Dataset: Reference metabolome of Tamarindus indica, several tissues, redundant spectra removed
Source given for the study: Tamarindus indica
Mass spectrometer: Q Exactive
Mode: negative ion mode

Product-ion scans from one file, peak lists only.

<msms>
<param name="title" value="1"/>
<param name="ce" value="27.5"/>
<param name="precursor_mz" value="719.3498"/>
<moz>59.0151 61.9861 61.9897 69.0361 71.0154 83.0521 89.0262 101.0265 125.0996 151.1151 161.0998 163.1156 165.1309 179.1106 197.1183 198.1222 209.1182 210.1219 227.1291 241.1082 253.0964 259.1584 477.1986 687.3229 688.3279 719.3490</moz>
<int>3.60 2.80 7.20 3.90 3.90 4.40 2.00 4.90 2.90 2.10 3.40 3.90 2.20 8.90 69.58 4.90 58.59 4.70 4.70 4.30 3.00 2.10 2.10 100.00 17.70 29.81</int>
</msms>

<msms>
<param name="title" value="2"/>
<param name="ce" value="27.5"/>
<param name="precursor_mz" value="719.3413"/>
<moz>59.0139 61.9883 209.1179 211.1337 217.1445 223.1339 235.0841 241.1441 253.0932 255.2333 273.1697 483.2692 520.1729</moz>
<int>7.80 100.00 4.30 4.40 17.20 10.60 2.10 3.20 2.50 2.30 2.70 2.00 2.20</int>
</msms>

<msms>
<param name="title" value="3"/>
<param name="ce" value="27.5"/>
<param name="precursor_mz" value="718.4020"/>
<moz>61.9883</moz>
<int>100.00</int>
</msms>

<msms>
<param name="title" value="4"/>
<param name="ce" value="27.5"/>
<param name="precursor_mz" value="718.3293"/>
<moz>61.9883</moz>
<int>100.00</int>
</msms>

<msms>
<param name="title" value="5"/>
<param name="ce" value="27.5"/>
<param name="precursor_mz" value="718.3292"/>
<moz>61.9883</moz>
<int>100.00</int>
</msms>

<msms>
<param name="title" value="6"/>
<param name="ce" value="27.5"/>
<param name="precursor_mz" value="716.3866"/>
<moz>61.9883</moz>
<int>100.00</int>
</msms>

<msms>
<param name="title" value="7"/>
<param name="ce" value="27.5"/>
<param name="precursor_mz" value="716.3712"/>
<moz>61.9883</moz>
<int>100.00</int>
</msms>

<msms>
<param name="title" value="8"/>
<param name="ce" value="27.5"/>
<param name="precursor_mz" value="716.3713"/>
<moz>61.9883</moz>
<int>100.00</int>
</msms>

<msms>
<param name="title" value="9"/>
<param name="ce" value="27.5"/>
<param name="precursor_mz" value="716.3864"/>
<moz>61.9883</moz>
<int>100.00</int>
</msms>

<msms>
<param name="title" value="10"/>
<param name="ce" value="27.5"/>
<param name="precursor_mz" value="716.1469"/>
<moz>59.0138 61.9883 71.0136 88.9880 120.0126 121.0293 133.0298 149.0244 150.0322 151.0032 175.0033 175.0401 176.0115 190.0271 191.0346 205.0511 209.0448 255.0292 284.0326 285.0403 286.0435 299.0559 353.0864 653.1509 654.1530</moz>
<int>4.30 21.50 2.20 2.60 4.40 2.00 5.50 3.70 2.60 3.60 3.60 2.60 6.10 8.80 9.40 5.20 2.70 2.00 42.31 93.31 6.20 18.80 5.70 100.00 11.60</int>
</msms>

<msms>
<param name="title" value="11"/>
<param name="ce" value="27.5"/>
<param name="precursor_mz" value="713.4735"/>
<moz>74.0758 118.9696 118.9786 371.7142 677.4960 713.4736</moz>
<int>1.00 1.00 1.00 1.20 2.70 100.00</int>
</msms>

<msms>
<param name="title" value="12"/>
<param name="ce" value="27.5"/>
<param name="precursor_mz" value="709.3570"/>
<moz>59.0138 60.9611 61.9884 75.0712 179.9141 197.1181 211.1347 709.3582</moz>
<int>67.58 9.30 100.00 9.30 8.70 16.50 71.68 28.71</int>
</msms>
